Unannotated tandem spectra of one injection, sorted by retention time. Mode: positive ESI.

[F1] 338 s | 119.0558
major: 119.059
minor: 67.961,92.045,93.060,117.046

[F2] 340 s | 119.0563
major: 92.044,119.059
minor: 69.899,102.032

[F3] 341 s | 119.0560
major: 55.068,92.048,93.929

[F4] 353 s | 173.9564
major: 131.059,132.068,133.069
minor: 119.063,120.045,145.074,146.088,159.086,160.105,172.170

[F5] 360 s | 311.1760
major: 149.023,209.119
minor: 150.025,153.054,175.076,191.106,203.066,210.118,237.111,238.115

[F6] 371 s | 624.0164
major: 622.028
minor: 329.959,393.975,455.982,475.995,477.986,496.009,540.007,541.003,558.017

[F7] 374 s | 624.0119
major: 622.028
minor: 331.954,393.969,413.976,415.971,455.993,475.991,477.990,540.007,558.024

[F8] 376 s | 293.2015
major: 149.022,168.925,185.930,199.113,209.090,227.091,227.941
minor: 247.095,248.107,291.165

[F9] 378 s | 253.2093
major: 90.946,113.061,127.075,132.959,141.092,142.954,169.123,191.973
minor: 153.127,170.082

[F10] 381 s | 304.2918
major: 92.052,212.237
minor: 105.071,167.957,175.942,185.138,192.022,193.153,211.235,213.239

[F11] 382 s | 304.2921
major: 91.052,212.238
minor: 92.054,105.071,117.063,133.061,161.099,199.147,271.172,288.184

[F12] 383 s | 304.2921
major: 212.238
minor: 91.053,105.071,133.964,172.997,179.105,183.017,197.142,213.237,221.116

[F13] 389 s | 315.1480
major: 98.970,124.900,161.132,194.133,202.008,213.031,279.189,296.210,304.908,313.095

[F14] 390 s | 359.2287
major: 104.988,137.989,149.063,191.117,193.151,197.073,256.967,265.061,274.935,292.999

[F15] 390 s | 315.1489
major: 98.976,103.012,119.086,124.092,131.084,136.101,199.009,208.981,252.885,313.175

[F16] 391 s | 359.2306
major: 131.068,144.106,146.075,146.116,191.053,202.090,209.913,224.951,256.968,271.933

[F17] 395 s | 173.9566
major: 132.068,133.070
minor: 96.936,98.975,111.055,115.111,117.055,119.054,131.060,145.072

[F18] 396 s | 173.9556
major: 131.059,132.068,145.074
minor: 90.950,91.869,108.885,119.063,133.070,141.961,146.081

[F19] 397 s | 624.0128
major: 622.028
minor: 351.963,393.973,413.976,415.973,455.992,457.990,477.987,540.006,558.020

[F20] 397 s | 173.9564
major: 98.975,131.060,132.067
minor: 55.931,119.060,131.107,131.978,133.073,145.076,160.096

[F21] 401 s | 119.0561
major: 92.047,119.060
minor: 53.071,75.921,106.066

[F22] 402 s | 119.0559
major: 119.059
minor: 92.048,93.058,94.116,106.068

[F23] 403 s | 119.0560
major: 119.059
minor: 47.937,63.944,84.942,92.045,93.054,105.067,107.085

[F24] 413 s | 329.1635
major: 136.064,145.101,149.060,200.938,221.910,230.125,247.992,285.961,287.921,291.258

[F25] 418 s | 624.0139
major: 622.030
minor: 351.964,393.972,413.982,415.972,455.994,457.986,477.989,540.011,558.020

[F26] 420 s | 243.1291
major: 98.974
minor: 119.057,126.906,149.977,158.022,167.914,175.120,183.031,198.118,215.061

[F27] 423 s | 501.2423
major: 141.066,167.018,223.065,294.007,315.361,316.191,398.233,420.972,430.299,467.266

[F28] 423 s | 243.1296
major: 98.974,99.977,119.061
minor: 62.002,63.954,116.987,169.083,173.034,177.009,182.912

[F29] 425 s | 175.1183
major: 98.971,131.060,132.068,133.072
minor: 50.071,105.053,118.057,118.882,119.059,133.934

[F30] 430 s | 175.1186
major: 131.060,132.068
minor: 61.967,81.022,98.974,114.947,116.986,119.069,145.075,160.127

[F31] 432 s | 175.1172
major: 119.058,131.062,132.069,133.069,145.076,146.084
minor: 45.921,98.971,116.984,130.055

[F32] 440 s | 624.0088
major: 622.026
minor: 351.967,393.972,413.975,455.983,475.990,477.991,540.006,541.001,558.015

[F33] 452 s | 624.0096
major: 622.028
minor: 351.960,353.958,393.970,455.990,475.998,477.991,478.980,540.006,558.010

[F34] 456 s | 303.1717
major: 121.013,137.007,139.005,153.002,171.014,203.091,212.237
minor: 123.013,198.998,285.172

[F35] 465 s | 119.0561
major: 92.048,119.060
minor: 65.035,93.062,102.028,107.076,111.925

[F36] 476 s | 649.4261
major: 218.058,262.975,285.107,347.195,381.857,405.857,514.862,558.539,563.853,566.189

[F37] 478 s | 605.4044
major: 164.923,186.990,231.140,320.876,343.135,346.048,348.932,358.145,398.952,542.125

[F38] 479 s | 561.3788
major: 182.950,231.179,314.179,335.888,343.136,373.076,376.903,507.359,533.257,559.561

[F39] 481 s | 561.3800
major: 254.992,263.981,269.006,334.991,343.126,457.916,478.940,529.891,559.517,559.880

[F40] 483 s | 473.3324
major: 104.990,128.959,151.927,219.968,323.171,343.857,345.042,348.055,405.156,471.125

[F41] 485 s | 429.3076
major: 104.993,155.086,186.994,240.927,262.978,283.056,300.903,312.303,346.069,350.307

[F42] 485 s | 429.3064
major: 104.993,125.142,129.991,133.072,174.983,181.024,186.996,262.984,326.001,380.995

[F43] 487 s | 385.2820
major: 135.009,135.080,184.892,222.967,224.948,240.980,303.864,311.145,343.131,370.147

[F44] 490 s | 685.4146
major: 186.996,262.976,320.092,344.983,348.296,375.163,437.119,495.221,514.049,553.330

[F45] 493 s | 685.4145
major: 184.890,228.978,254.990,271.983,360.970,365.179,498.876,552.351,554.362,580.925

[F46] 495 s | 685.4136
major: 262.974,286.974,304.971,327.104,339.784,377.915,524.144,524.878,561.368,609.402

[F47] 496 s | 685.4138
major: 186.988,228.978,241.277,357.151,385.062,411.796,505.859,524.686,562.915,683.438

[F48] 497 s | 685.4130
major: 186.994,251.020,266.897,461.310,496.277,497.269,585.914,599.148,603.918,627.200

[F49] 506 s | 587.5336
major: 182.950,248.935,262.983,270.002,278.895,285.279,340.976,344.988,424.872,461.895

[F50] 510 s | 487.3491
major: 168.934,190.990,192.980,213.926,266.899,323.164,365.157,420.188,437.192,454.113

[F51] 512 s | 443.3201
major: 69.924,173.021,184.891,185.894,262.974,341.244,352.686,359.139,364.176,420.407

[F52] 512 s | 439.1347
major: 357.148
minor: 107.965,133.084,186.993,208.981,213.115,297.118,358.152,358.272,367.104

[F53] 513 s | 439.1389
major: 357.147,359.145
minor: 118.962,166.048,228.914,259.115,268.918,352.673,353.657,358.154

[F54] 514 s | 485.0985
major: 184.897,209.035,282.070,299.081,301.053,342.873,358.080,481.066,482.292,483.323

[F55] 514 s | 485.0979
major: 207.039,223.064,225.051,227.202,283.047,288.005,309.159,326.892,383.152,483.319

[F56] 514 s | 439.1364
major: 273.174,357.148
minor: 104.992,164.922,261.177,277.271,341.038,352.663,353.919,358.148

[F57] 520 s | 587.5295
major: 125.080,237.866,244.946,262.981,269.003,338.968,344.993,371.169,371.843,375.295

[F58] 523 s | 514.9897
major: 104.992,186.996,268.995
minor: 101.002,184.888,224.891,270.003,271.064,323.222,503.250

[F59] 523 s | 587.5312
major: 151.971,244.954,262.987,293.992,343.224,357.151,439.134,466.195,506.885,584.403

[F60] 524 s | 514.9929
major: 104.991,128.953,186.994,268.996
minor: 100.063,118.021,121.906,153.842,340.880,371.077

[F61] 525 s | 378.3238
major: 128.959,193.156,212.949,217.116,252.174,316.156,351.961,358.133,358.359,376.200

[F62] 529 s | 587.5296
major: 222.960,261.132,262.978,269.002,286.991,344.977,344.999,353.272,506.883,584.730

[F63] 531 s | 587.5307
major: 186.995,252.970,262.979,343.053,344.989,427.395,430.892,519.355,548.345,585.541

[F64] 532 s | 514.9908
major: 104.990,186.995,269.003
minor: 104.906,128.949,185.896,187.957,188.002,189.054,250.015

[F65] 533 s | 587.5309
major: 129.984,178.010,202.936,262.981,279.211,308.896,311.902,344.984,443.306,585.516

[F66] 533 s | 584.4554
major: 144.981,187.001,235.922,269.000,299.305,300.975,301.168,335.111,427.867,582.394

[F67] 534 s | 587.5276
major: 104.993,128.954,129.984,262.975,267.875,281.088,312.981,344.000,362.897,585.523

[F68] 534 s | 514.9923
major: 104.988,186.995,268.998
minor: 128.954,175.030,190.981,266.886,299.132,329.203,353.252

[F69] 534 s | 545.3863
major: 105.004,187.998,204.932,217.089,222.915,258.980,266.932,291.227,298.957,452.785

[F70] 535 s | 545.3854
major: 104.991,106.996,129.988,135.013,180.983,227.228,262.995,294.958,306.997,431.197

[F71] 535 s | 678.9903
major: 186.994,266.885,268.997,495.264,551.315,552.330,607.389,608.387,663.454
minor: 512.894

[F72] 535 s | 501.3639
major: 104.989,105.004,129.984,186.991,255.087,268.995,286.969,366.859,428.736,484.275

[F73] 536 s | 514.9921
major: 104.992,186.994,268.994
minor: 105.018,184.891,214.964,266.982,302.861,397.724,434.988

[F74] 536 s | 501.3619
major: 104.988,105.007,128.959,172.982,186.993,201.163,234.924,253.970,268.996,298.957

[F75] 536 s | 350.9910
major: 104.991,184.889,186.996,268.999
minor: 188.003,209.127,223.128,269.031,327.024,329.091

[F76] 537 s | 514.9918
major: 104.991,184.887,186.994,268.999
minor: 107.961,153.064,184.980,270.007,271.965,351.018

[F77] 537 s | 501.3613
major: 99.082,104.991,172.978,184.888,186.997,208.963,254.987,313.315,325.200,337.083

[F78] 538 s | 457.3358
major: 104.992,147.074,184.983,186.995,211.993,297.333,323.109,372.165,373.161,404.027

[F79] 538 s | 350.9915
major: 104.991,184.888,186.994
minor: 164.999,184.978,185.892,187.999,266.896,266.983,269.001

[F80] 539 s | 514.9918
major: 104.990,186.995,188.001,268.998
minor: 60.963,128.953,266.906,267.888,284.902,390.999

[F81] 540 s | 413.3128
major: 184.897,187.997,222.968,224.071,263.909,306.889,312.056,369.144,371.160,391.263

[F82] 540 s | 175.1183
major: 131.056,132.067,133.070,175.122
minor: 119.060,145.075,146.083,159.087,160.113,161.119

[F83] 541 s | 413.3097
major: 104.994,248.963,295.023,311.305,320.263,334.103,353.096,365.090,369.123,405.816

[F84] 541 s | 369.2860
major: 104.993,105.012,184.883,186.993,239.965,244.024,249.091,255.071,309.125,327.057

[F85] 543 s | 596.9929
major: 104.990,186.995,188.000,266.887,268.997,433.003
minor: 184.887,248.975,269.998,310.311

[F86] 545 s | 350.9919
major: 104.989,184.890,186.994,268.999
minor: 103.067,105.016,106.146,207.872,224.110,349.178

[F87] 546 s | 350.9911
major: 104.991,184.890,186.996,268.993
minor: 104.939,184.983,186.892,240.967,269.139,273.973

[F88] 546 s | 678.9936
major: 186.996,266.890,268.999,495.264,496.273,551.335,607.381,663.458
minor: 351.107,512.915

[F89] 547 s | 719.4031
major: 51.986,228.985,308.875,373.167,392.956,392.989,441.237,474.943,638.509,717.485

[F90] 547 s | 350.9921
major: 104.991,184.891,186.996
minor: 156.896,157.979,184.975,187.036,213.010,268.999,314.922

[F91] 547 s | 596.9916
major: 184.885,186.995,266.895,268.999,270.003
minor: 205.944,211.995,246.141,266.841,319.946

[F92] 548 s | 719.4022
major: 148.818,164.989,186.992,228.984,266.981,268.997,432.851,441.223,448.981,612.411

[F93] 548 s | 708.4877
major: 439.209,495.263,496.265,551.328,552.330,607.389,608.393,609.394,663.456,664.457

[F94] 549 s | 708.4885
major: 439.206,495.266,496.267,551.326,552.331,607.390,608.395,663.451,664.456
minor: 186.998

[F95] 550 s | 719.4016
major: 129.984,228.984,241.199,270.966,304.959,390.879,393.001,439.206,614.514,665.460

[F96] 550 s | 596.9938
major: 104.989,186.996,268.998
minor: 151.078,184.892,228.983,266.905,270.001,317.993,348.890

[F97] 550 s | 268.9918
major: 104.992,186.997
minor: 137.096,155.088,169.968,184.890,190.001,195.092,211.127,212.096

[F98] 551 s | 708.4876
major: 439.206,495.266,496.265,551.328,553.345,607.388,608.394,609.398,663.444,664.452

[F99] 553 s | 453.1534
major: 371.162,372.172
minor: 129.988,186.990,234.979,269.000,368.346,371.264,374.178,390.176

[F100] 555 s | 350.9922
major: 104.992,184.888,186.995
minor: 80.929,185.888,186.189,186.887,268.994,306.984,336.171

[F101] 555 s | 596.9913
major: 133.086,186.994,268.998,270.003,348.890
minor: 104.991,184.886,266.886,349.856,519.265

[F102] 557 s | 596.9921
major: 104.988,186.997,268.999
minor: 266.891,267.117,267.985,350.990,471.798,595.265,595.372

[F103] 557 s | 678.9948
major: 184.886,186.992,266.897,269.000,293.996,495.262,551.332,607.384,663.451,664.436

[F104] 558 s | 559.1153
major: 186.990,223.058,227.052,228.986,301.048,346.780,357.081,358.070,372.186,518.332

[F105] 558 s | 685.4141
major: 128.957,133.081,156.943,186.995,333.885,394.795,497.269,549.864,666.563,683.424

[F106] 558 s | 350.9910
major: 104.992,184.890,186.996
minor: 105.994,142.957,160.171,187.999,231.233,266.993,329.041

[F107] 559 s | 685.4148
major: 213.076,267.140,269.003,270.995,497.276,554.336,603.374,609.407,627.567,641.431

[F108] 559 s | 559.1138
major: 184.894,228.048,230.082,282.049,287.013,290.013,301.215,304.005,357.071,556.384

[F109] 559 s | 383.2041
major: 301.210
minor: 104.996,128.945,161.048,211.122,211.989,219.222,257.816,302.211,319.210

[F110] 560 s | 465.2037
major: 105.999,301.210,302.212
minor: 104.986,255.103,280.952,301.003,304.234,341.049,385.175

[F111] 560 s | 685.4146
major: 157.088,302.941,439.154,461.138,484.320,495.282,497.272,497.604,627.158,679.999

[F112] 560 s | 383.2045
major: 301.212,302.213
minor: 104.988,184.891,217.086,282.086,285.048,302.963,303.218,305.171

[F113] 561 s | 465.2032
major: 301.212,302.217
minor: 104.988,187.010,217.081,220.788,269.867,311.098,383.221,463.309

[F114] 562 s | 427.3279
major: 164.914,182.896,183.011,184.891,184.989,185.896,262.985,267.107,344.971,424.202

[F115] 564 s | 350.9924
major: 104.991,184.889,186.994
minor: 106.003,188.001,188.991,195.026,220.998,268.998,349.180

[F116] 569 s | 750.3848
major: 709.378,710.380,711.378,712.378
minor: 266.883,353.979,556.966,670.991,713.394,725.798

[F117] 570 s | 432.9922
major: 104.991,184.889,185.886,186.995,188.001,268.996
minor: 105.994,120.966,180.075,244.248

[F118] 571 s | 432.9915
major: 104.990,186.995,269.001
minor: 87.885,106.994,150.906,152.091,187.036,270.011,430.305

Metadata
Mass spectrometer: impact
Method: injection 10 uL
Extract: aerosol headspace collection
Material: sea spray aerosol
Data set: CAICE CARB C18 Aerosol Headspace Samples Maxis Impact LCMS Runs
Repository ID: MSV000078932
